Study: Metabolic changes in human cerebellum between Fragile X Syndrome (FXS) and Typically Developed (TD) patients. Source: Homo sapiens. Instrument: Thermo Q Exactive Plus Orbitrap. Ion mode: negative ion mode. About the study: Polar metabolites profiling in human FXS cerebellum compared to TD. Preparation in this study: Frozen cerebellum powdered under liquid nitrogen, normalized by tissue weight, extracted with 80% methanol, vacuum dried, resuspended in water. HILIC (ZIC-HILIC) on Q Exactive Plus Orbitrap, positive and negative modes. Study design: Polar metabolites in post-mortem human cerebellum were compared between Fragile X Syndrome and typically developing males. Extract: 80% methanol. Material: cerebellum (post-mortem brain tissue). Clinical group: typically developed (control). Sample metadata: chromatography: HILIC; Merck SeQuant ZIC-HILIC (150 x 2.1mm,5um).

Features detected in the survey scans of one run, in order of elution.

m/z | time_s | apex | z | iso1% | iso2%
136.891 | 121 | 1.9e5 | - | - | -
223.028 | 121 | 1.1e5 | - | - | -
271.228 | 121 | 1.0e5 | 1 | 18 | -
335.223 | 121 | 6.9e4 | 1 | 26 | -
285.207 | 121 | 5.8e4 | - | - | -
313.239 | 121 | 5.5e4 | - | - | -
241.057 | 121 | 4.8e4 | - | - | -
297.047 | 121 | 4.0e4 | - | - | -
451.343 | 121 | 4.0e4 | - | - | -
131.070 | 121 | 3.3e4 | - | - | -
492.181 | 121 | 3.0e4 | - | - | -
437.327 | 121 | 2.9e4 | - | - | -
283.192 | 121 | 2.9e4 | - | - | -
268.069 | 121 | 2.6e4 | - | - | -
433.333 | 121 | 8.3e4 | 1 | 30 | -
244.138 | 121 | 7.0e4 | - | - | -
375.218 | 121 | 3.3e4 | - | - | -
92.024 | 122 | 2.5e5 | - | - | -
131.035 | 122 | 2.2e5 | - | - | -
99.019 | 122 | 2.0e5 | - | - | -
82.040 | 122 | 1.8e5 | - | - | -
118.040 | 122 | 1.7e5 | - | - | -
175.062 | 122 | 1.5e5 | - | - | -
108.019 | 122 | 1.2e5 | - | - | -
95.024 | 122 | 1.0e5 | - | - | -
149.046 | 122 | 9.3e4 | - | - | -
111.019 | 122 | 8.6e4 | - | - | -
206.163 | 122 | 7.5e4 | - | - | -
213.089 | 122 | 7.5e4 | - | - | -
216.089 | 122 | 7.1e4 | - | - | -
160.051 | 122 | 5.9e4 | - | - | -
200.094 | 122 | 5.5e4 | - | - | -
164.082 | 122 | 3.5e4 | - | - | -
449.327 | 122 | 3.4e4 | - | - | -
137.891 | 122 | 2.9e4 | - | - | -
254.623 | 122 | 2.6e4 | - | - | -
269.140 | 123 | 7.0e4 | 1 | 22 | -
580.326 | 123 | 3.1e4 | - | - | -
287.223 | 123 | 3.1e4 | - | - | -
82.028 | 124 | 2.5e5 | - | - | -
134.035 | 124 | 2.4e5 | - | - | -
136.051 | 124 | 2.3e5 | - | - | -
150.066 | 124 | 2.1e5 | - | - | -
186.078 | 124 | 1.9e5 | - | - | -
123.055 | 124 | 1.8e5 | - | - | -
133.051 | 124 | 1.7e5 | - | - | -
130.040 | 124 | 1.6e5 | - | - | -
159.067 | 124 | 1.6e5 | - | - | -
124.051 | 124 | 1.6e5 | - | - | -
121.051 | 124 | 1.6e5 | - | - | -
147.067 | 124 | 1.4e5 | - | - | -
138.066 | 124 | 1.3e5 | - | - | -
86.023 | 124 | 1.2e5 | - | - | -
110.035 | 124 | 1.2e5 | - | - | -
162.066 | 124 | 1.1e5 | - | - | -
111.055 | 124 | 1.1e5 | - | - | -
114.018 | 124 | 1.1e5 | - | - | -
97.039 | 124 | 9.5e4 | - | - | -
125.035 | 124 | 8.7e4 | - | - | -
172.062 | 124 | 8.6e4 | - | - | -
134.071 | 124 | 8.0e4 | - | - | -
187.062 | 124 | 7.0e4 | - | - | -
100.039 | 124 | 6.0e4 | - | - | -
225.089 | 124 | 5.8e4 | - | - | -
116.024 | 124 | 5.3e4 | - | - | -
243.196 | 124 | 5.1e4 | - | - | -
184.062 | 124 | 4.8e4 | - | - | -
133.040 | 124 | 4.6e4 | - | - | -
791.594 | 124 | 4.4e4 | - | - | -
212.094 | 124 | 4.3e4 | - | - | -
201.077 | 124 | 4.0e4 | - | - | -
164.046 | 124 | 4.0e4 | - | - | -
197.154 | 124 | 4.0e4 | - | - | -
113.034 | 124 | 3.9e4 | - | - | -
166.061 | 124 | 3.7e4 | - | - | -
283.631 | 124 | 3.7e4 | - | - | -
228.089 | 124 | 3.5e4 | - | - | -
183.138 | 124 | 3.1e4 | - | - | -
191.057 | 124 | 3.0e4 | - | - | -
215.165 | 124 | 3.0e4 | - | - | -
195.138 | 124 | 2.6e4 | - | - | -
299.027 | 125 | 9.7e4 | - | - | -
643.290 | 125 | 8.3e4 | 1 | 36 | -
544.269 | 125 | 6.7e4 | 1 | 32 | -
213.149 | 125 | 5.9e4 | - | - | -
172.142 | 125 | 5.6e4 | - | - | -
169.123 | 125 | 5.6e4 | - | - | -
211.134 | 125 | 4.7e4 | - | - | -
256.101 | 125 | 3.5e4 | - | - | -
624.188 | 125 | 3.5e4 | - | - | -
249.150 | 125 | 3.2e4 | - | - | -
380.033 | 125 | 2.8e4 | - | - | -
578.204 | 125 | 2.6e4 | 1 | 46 | 40
699.247 | 126 | 1.1e5 | 1 | 48 | -
546.285 | 126 | 5.7e4 | - | - | -
261.646 | 126 | 5.1e4 | - | - | -
483.319 | 126 | 3.5e4 | - | - | -
253.145 | 127 | 1.1e5 | 1 | 15 | -
464.315 | 127 | 7.4e4 | 1 | 41 | -
690.906 | 127 | 4.1e4 | 2 | 56 | -
